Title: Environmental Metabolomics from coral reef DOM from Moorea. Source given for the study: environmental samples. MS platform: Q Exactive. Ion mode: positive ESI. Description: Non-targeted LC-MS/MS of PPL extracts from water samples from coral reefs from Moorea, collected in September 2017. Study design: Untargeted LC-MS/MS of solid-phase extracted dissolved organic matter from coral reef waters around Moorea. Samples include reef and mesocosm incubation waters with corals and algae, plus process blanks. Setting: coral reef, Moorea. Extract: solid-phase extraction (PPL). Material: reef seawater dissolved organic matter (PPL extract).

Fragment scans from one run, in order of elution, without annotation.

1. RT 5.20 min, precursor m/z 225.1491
strong (>30%): 85.029 99.044 107.086 109.065 123.117 167.107 183.138 207.138 225.148
medium (5-30%): 95.086 121.101 123.081 149.096 151.076 165.091 165.128 179.107 207.103

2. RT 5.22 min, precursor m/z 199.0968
strong (>30%): 121.065 139.076 167.071 185.081
medium (5-30%): 93.070 95.086 111.044 111.081 123.081 149.060 182.084
weak (<5%): 79.054 91.054 97.065 105.070 107.086 125.096 139.111

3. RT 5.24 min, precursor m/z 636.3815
strong (>30%): 89.060 117.055
medium (5-30%): 87.044 133.086 161.081 177.112
weak (<5%): 117.091 131.071 175.097 221.138 249.133 447.347 619.355

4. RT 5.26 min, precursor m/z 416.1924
strong (>30%): 215.107 275.128 289.108 303.123 317.139 321.134 331.118 335.149 349.129 353.161 363.145 367.139 381.156
medium (5-30%): 243.102 261.113 285.113 339.145 399.168

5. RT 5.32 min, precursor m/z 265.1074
strong (>30%): 149.024
medium (5-30%): 143.050 161.060 205.085 205.122 207.066 233.094 265.108
weak (<5%): 131.086 145.101 159.081 159.117 177.091 187.112 189.055 191.106 247.095 247.131

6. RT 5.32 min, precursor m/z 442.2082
strong (>30%): 283.133 301.144 311.128 315.123 329.139 333.133 343.155 347.113 347.150 361.129 361.167 375.147 379.135 389.162 393.164 407.132 407.172 425.143

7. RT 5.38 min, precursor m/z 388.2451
strong (>30%): 388.246
medium (5-30%): 112.112 205.086 261.112 275.092 275.128 289.143 293.102 293.138 303.123 307.118 307.154 321.134 325.129 335.149 339.145 353.124 353.160

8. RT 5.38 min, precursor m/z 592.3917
strong (>30%): 89.060 99.081 133.086
medium (5-30%): 81.070 87.044 143.107 177.113 187.133 575.363
weak (<5%): 99.044 107.070 117.091 128.144 131.071 188.165 239.149 283.175 447.346

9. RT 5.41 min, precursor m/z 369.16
strong (>30%): 123.081 145.102 157.101 173.096 185.096 189.091 199.112 203.107 217.123 227.108 231.102 245.117 259.133 273.112 291.123 305.139 333.133 351.145

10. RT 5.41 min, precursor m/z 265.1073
strong (>30%): 149.024 207.065
medium (5-30%): 191.027 265.107
weak (<5%): 119.086 131.085 145.101 159.081 159.117 161.060 173.097 187.112 189.055 191.107 205.085 205.122 219.138 247.132

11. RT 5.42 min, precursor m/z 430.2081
strong (>30%): 257.118 271.133 299.128 303.123 317.139 331.154 335.112 335.149 345.134 349.128 349.166 359.150 363.145 367.136 377.162 381.160 395.133 395.171

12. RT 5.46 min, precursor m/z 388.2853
strong (>30%): 388.286
medium (5-30%): 215.108 247.097 275.128 279.123 289.143 293.103 293.139 303.122 307.118 307.154 311.112 321.134 325.128 335.149 353.123 353.160 371.176

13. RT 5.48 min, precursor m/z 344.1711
strong (>30%): 203.107 231.102 249.113 263.128 267.123 277.108 281.138 291.123 295.118 309.133 327.144
medium (5-30%): 133.101 189.091 217.087 221.118 239.071 259.097 309.169

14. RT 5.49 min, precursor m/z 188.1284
strong (>30%): 88.112 114.092 174.113 188.129
medium (5-30%): 101.023 119.034 125.096 128.071 128.144 146.081 156.102 170.118
weak (<5%): 83.086 84.045 86.097 128.107 142.086 156.066

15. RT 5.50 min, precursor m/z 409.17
strong (>30%): 409.170
medium (5-30%): 109.065 119.086 199.112 215.107 271.133 299.129 313.144 317.141 327.159 331.119 331.155 345.136 345.173 373.172 377.174 391.131 391.214

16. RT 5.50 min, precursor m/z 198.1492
strong (>30%): 180.139 198.149
medium (5-30%): 110.097 152.144
weak (<5%): 83.086 93.070 100.039 108.081 109.101 124.076 136.022 137.084 137.096 138.055 138.091 166.086 170.154 179.994

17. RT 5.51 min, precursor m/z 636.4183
strong (>30%): 89.060 133.086
medium (5-30%): 81.070 87.044 99.081 143.107 177.112 187.133 619.391
weak (<5%): 99.044 113.096 131.071 151.097 221.139 231.160 239.150 283.175 447.346

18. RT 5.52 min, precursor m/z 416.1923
strong (>30%): 89.060 115.076 133.086 303.123 321.134 335.149 349.129 353.160 363.144 367.139 381.155
medium (5-30%): 87.044 207.123 243.102 285.112 317.139 331.118 399.167

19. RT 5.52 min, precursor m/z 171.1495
strong (>30%): 89.071 171.149
medium (5-30%): 83.086

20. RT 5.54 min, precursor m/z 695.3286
strong (>30%): 269.129 331.129 613.267 631.278
medium (5-30%): 138.092 162.055 182.082 241.097 257.092 257.129 283.144 285.124 299.102 301.155 319.165 333.145 601.267 603.283

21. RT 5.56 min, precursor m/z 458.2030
strong (>30%): 257.118 285.113 299.128 303.123 317.139 327.123 331.125 331.151 345.134 359.150 363.145 377.160 391.139 395.176 405.152 409.149 423.168 447.347

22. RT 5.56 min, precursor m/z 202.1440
strong (>30%): 97.101 107.086 125.096 170.118
medium (5-30%): 79.054 83.086 93.070 124.112 135.081 142.123 152.107 153.091
weak (<5%): 81.070 100.112 109.101 111.081 157.123 171.102

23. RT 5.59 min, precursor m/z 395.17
strong (>30%): 124.076 151.076 159.081 211.113 215.108 229.123 243.101 257.117 271.133 285.149 299.129 313.143 317.139 331.155 359.150 363.153 377.160 395.170

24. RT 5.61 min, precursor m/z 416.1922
strong (>30%): 215.108 243.102 257.118 261.113 271.097 275.128 285.112 289.108 303.123 317.139 321.134 331.118 335.149 349.129 353.161 363.144 367.139 381.155

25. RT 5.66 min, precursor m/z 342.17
strong (>30%): 265.118
medium (5-30%): 163.087 205.098 208.084 233.093
weak (<5%): 149.071 164.071 218.068 223.109 224.092 250.092 279.123 289.143 307.117 307.154 310.129 325.128 325.165

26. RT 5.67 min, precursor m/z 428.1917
strong (>30%): 231.101 241.123 245.118 269.118 273.112 287.128 315.123 329.139 333.134 343.118 347.149 351.144 361.128 365.160 375.143 379.138 393.153 411.167

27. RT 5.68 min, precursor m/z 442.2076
strong (>30%): 269.118 287.129 301.144 315.122 329.139 343.155 347.113 347.150 357.134 361.167 371.146 375.147 379.135 389.160 393.161 407.132 407.177 425.190

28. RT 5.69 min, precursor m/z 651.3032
strong (>30%): 271.144 305.150 317.114 317.186 651.304
medium (5-30%): 243.113 253.134 255.113 257.129 285.161 287.139 301.155 316.178 319.165 331.129 589.267 601.266 633.322

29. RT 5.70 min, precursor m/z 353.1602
strong (>30%): 119.086 123.081 159.081 159.117 173.097 187.112 201.091 201.128 215.107 229.122 243.138 257.118 275.128 289.144 303.124 317.139 335.149 353.159

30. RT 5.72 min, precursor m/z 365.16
strong (>30%): 199.112 241.097 241.123 255.112 259.133 287.129 301.116 301.145 319.155 323.124 329.139 333.142 347.151 365.159
medium (5-30%): 123.081 227.106 255.139 315.130

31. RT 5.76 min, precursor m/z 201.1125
strong (>30%): 123.081 151.076
medium (5-30%): 81.070 95.086 105.070 133.065 141.091 169.086 183.102
weak (<5%): 79.055 97.065 107.086 109.065 109.101 113.060 125.060 137.060 187.097

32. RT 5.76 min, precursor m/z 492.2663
strong (>30%): 95.016 145.068 147.048
medium (5-30%): 77.006 89.060 121.032 165.058 169.035 189.095 191.074 195.051 235.100 365.200
weak (<5%): 117.091 193.071 221.066 233.121 277.147

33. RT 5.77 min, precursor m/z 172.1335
strong (>30%): 109.101
medium (5-30%): 81.070 95.086 119.086 137.096 155.107
weak (<5%): 83.086 85.065 91.054 93.070 111.080 172.133

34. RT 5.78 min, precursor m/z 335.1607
strong (>30%): 257.129 317.150
medium (5-30%): 229.134 242.105 243.113 270.100 271.134 285.123 289.150 303.134
weak (<5%): 109.065 145.102 157.101 173.096 215.106 243.139 275.132 302.127

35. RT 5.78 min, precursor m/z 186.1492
strong (>30%): 95.086 109.101 119.086 137.096 154.123 186.149
medium (5-30%): 81.070 91.054 93.070 100.076 112.112 134.097 136.112
weak (<5%): 79.054 95.049 109.065 124.112 169.123

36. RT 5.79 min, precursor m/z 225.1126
strong (>30%): 147.081 165.091
medium (5-30%): 119.086 137.060 193.086 211.097
weak (<5%): 91.054 93.070 105.070 107.086 109.101 121.101 123.081 137.096 149.096 151.076 175.076 207.138

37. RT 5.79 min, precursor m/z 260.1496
strong (>30%): 147.081 165.091 193.086 211.097
medium (5-30%): 225.113
weak (<5%): 91.054 100.076 105.070 109.101 119.086 137.060 175.076

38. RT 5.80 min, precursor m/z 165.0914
strong (>30%): 119.086 147.081 165.091
medium (5-30%): 91.054
weak (<5%): 79.055 81.070 93.070 95.049 95.086 105.070 107.086 109.065 109.101 117.070 121.101 123.081 137.060 137.096

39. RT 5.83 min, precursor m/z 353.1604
strong (>30%): 145.101 157.101 159.117 187.112 189.091 215.107 229.123 243.138 257.118 261.111 271.133 275.128 289.144 303.123 317.139 321.138 335.150 353.159

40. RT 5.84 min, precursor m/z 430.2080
strong (>30%): 257.117 285.112 289.107 289.144 299.128 303.123 317.138 321.134 335.112 335.149 345.134 349.128 349.166 363.145 377.160 381.159 395.132 395.176

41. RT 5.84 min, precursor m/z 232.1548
strong (>30%): 129.091 155.107
medium (5-30%): 95.086 97.065 101.096 113.096 157.086 197.117 215.128
weak (<5%): 109.101 123.081 137.096 165.091 232.154

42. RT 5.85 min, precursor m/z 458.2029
strong (>30%): 89.060 115.076 133.086 285.112 299.128 303.123 317.139 345.133 359.149 363.144 373.128 377.162 391.137 395.175 405.149 409.149 423.163 447.349

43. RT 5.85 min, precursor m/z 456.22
strong (>30%): 297.148 315.123 315.159 343.121 343.154 357.171 361.128 361.165 375.142 375.184 379.137 389.166 393.152 403.128 403.181 407.128 421.140 421.190

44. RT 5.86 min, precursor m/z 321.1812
strong (>30%): 164.071
medium (5-30%): 136.076 138.091 152.071 196.097
weak (<5%): 124.076 126.091 166.087 184.097 289.154 321.178

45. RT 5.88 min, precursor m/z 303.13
strong (>30%): 257.129 285.123
medium (5-30%): 229.135 243.114 247.097 285.149 303.131
weak (<5%): 105.070 157.102 171.117 193.086 212.107 214.124 215.083 228.089 229.102 243.139 257.152

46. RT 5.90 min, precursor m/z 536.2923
strong (>30%): 95.016 147.047
medium (5-30%): 77.006 89.060 121.032 145.068 165.058 169.035 189.094 191.074 195.051 221.066 409.226
weak (<5%): 177.040 193.071 235.100 265.091 447.347

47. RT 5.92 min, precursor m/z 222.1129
strong (>30%): 105.070 148.076 222.111
medium (5-30%): 122.097 162.090 176.108 190.086 204.103 204.138 208.098
weak (<5%): 79.054 105.034 107.086 121.066 132.090 133.101 136.076 180.067

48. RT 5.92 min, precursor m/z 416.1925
strong (>30%): 89.060 133.086 381.154
medium (5-30%): 81.070 87.044 243.102 261.113 275.128 303.123 321.134 331.118 335.150 339.145 349.129 353.160 363.144 367.140 399.164

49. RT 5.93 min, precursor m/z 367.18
strong (>30%): 109.065 145.101 154.087 157.102 173.097 187.112 201.091 215.107 229.123 243.138 257.118 271.133 289.107 289.144 303.160 331.154 349.166 367.175

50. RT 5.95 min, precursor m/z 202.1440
strong (>30%): 86.097 128.107 170.118
medium (5-30%): 160.133
weak (<5%): 86.060 97.101 121.101 139.112 142.159 202.144

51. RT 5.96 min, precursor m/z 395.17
strong (>30%): 163.051 164.070 229.123 245.092 257.117 271.134 299.128 317.140 331.161 345.136 359.149 377.158 395.170
medium (5-30%): 145.102 157.101 211.112 313.143 363.153

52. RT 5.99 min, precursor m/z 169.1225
strong (>30%): 93.070 133.101
medium (5-30%): 81.070 91.054 105.070 107.086 109.065 109.101 111.081 123.117 151.112
weak (<5%): 79.055 95.049 95.086 99.081 113.060 123.081 169.123

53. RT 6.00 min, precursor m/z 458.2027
strong (>30%): 89.060 115.076 142.087 285.112 303.123 327.123 331.118 345.134 363.144 373.127 377.158 391.138 395.174 405.148 409.149 423.162 440.257 447.349

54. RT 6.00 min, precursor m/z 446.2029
strong (>30%): 109.065 167.071 273.112 287.128 291.123 301.107 305.138 315.123 319.118 333.133 351.144 361.128 365.160 379.139 383.173 393.154 397.151 411.164

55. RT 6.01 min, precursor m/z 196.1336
strong (>30%): 178.123 196.133
medium (5-30%): 150.092
weak (<5%): 95.086 105.070 107.086 108.081 109.101 122.096 133.065 136.076 150.128 152.107 163.099 164.070 164.107

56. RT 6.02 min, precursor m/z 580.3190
strong (>30%): 95.016 147.047 195.051
medium (5-30%): 77.006 89.060 121.032 145.068 165.058 169.035 189.094 191.074 221.066 235.100
weak (<5%): 151.024 193.071 265.092 447.348 453.251

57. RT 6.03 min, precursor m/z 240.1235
strong (>30%): 166.087 208.097
medium (5-30%): 136.076 148.076 240.124
weak (<5%): 120.081 150.055 176.071 180.101 208.131 222.149

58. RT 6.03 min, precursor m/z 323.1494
strong (>30%): 305.139 323.148
medium (5-30%): 109.065 119.086 145.101 157.101 164.071 171.117 199.112 203.107 217.123 227.107 231.137 245.117 259.133 277.144 287.164 305.175

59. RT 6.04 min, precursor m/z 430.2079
strong (>30%): 257.118 271.134 275.128 285.112 289.144 299.127 303.122 317.139 321.133 335.149 345.133 349.165 353.161 363.145 367.178 377.160 381.157 395.174

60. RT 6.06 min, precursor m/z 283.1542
strong (>30%): 93.070 95.086 107.086 121.101 135.117 145.101 163.076 163.112 177.091 191.107 205.087 205.123 223.096 227.128 233.117 251.128 265.144 283.154

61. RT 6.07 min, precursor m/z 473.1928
strong (>30%): 252.102 294.113 339.135 399.156
medium (5-30%): 235.076 253.086 295.097 311.139 312.123 322.108 354.134 371.161 381.145 382.129 413.171 431.182 441.167 455.181

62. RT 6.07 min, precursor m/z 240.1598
strong (>30%): 176.107 208.134
medium (5-30%): 110.060 133.101 136.076 165.128 166.086 191.107 240.157
weak (<5%): 113.096 123.081 131.086 159.081 161.084 180.101 184.097 190.123 208.098

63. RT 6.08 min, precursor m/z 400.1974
strong (>30%): 259.133 287.128 301.143 305.138 319.154 333.133 337.165 347.148 347.186 351.144 365.159 383.172
medium (5-30%): 217.123 241.123 245.118 273.112 291.122 315.122

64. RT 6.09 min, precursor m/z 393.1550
strong (>30%): 109.065 145.101 157.102 211.113 215.107 229.122 239.107 243.138 257.117 271.133 299.128 313.144 317.139 331.155 349.166 359.149 363.147 377.156

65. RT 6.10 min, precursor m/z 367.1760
strong (>30%): 109.065 157.102 173.097 187.112 201.091 215.107 229.122 243.101 243.138 257.118 271.133 289.108 289.144 303.160 317.098 331.155 349.165 367.175

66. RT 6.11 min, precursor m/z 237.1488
strong (>30%): 237.149
medium (5-30%): 109.065 121.065 135.081 137.060 159.117 163.076 177.128 181.086 219.138
weak (<5%): 93.070 99.044 107.086 119.086 131.086 133.101 139.076 161.096

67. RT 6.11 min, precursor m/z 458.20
strong (>30%): 285.112 299.127 303.123 313.145 317.139 331.117 345.134 356.170 363.145 373.171 377.160 381.154 391.136 395.171 405.147 409.149 416.191 423.162

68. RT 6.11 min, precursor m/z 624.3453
strong (>30%): 95.016 147.047 195.051
medium (5-30%): 77.006 89.060 121.032 145.068 165.058 169.035 189.094 191.074 221.066 235.100
weak (<5%): 133.086 151.025 177.040 193.072 265.092

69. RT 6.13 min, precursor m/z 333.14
strong (>30%): 255.113 273.124 283.108 301.119 333.143
medium (5-30%): 227.120 228.090 229.099 240.090 241.098 256.097 259.108 288.123 315.133
weak (<5%): 188.107 214.087 216.103 268.085

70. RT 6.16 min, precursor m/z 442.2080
strong (>30%): 99.044 109.065 241.123 287.128 301.144 311.128 315.123 329.139 333.134 347.150 357.134 361.165 365.160 375.145 379.178 389.158 393.157 407.171

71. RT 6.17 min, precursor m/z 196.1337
strong (>30%): 178.123 196.134
medium (5-30%): 150.092 164.071
weak (<5%): 105.070 107.086 108.081 109.101 122.097 133.065 136.076 150.128 152.107 163.100 164.107

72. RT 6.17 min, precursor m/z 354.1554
strong (>30%): 164.071 192.066 294.134 319.155 322.129 337.165 354.156
medium (5-30%): 150.055 166.087 220.097 259.133 273.149 276.125 291.159 301.144 304.119 326.161 336.147

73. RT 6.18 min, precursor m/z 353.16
strong (>30%): 109.065 119.086 161.097 173.096 187.112 201.128 215.108 229.123 233.117 243.138 257.117 261.112 275.128 289.144 307.154 317.138 335.149 353.159

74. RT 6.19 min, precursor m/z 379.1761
strong (>30%): 164.071 241.122 255.139 283.133 297.149 301.144 315.130 321.145 333.171 343.155 361.166 379.177
medium (5-30%): 123.081 145.102 157.101 199.112 213.128 273.149
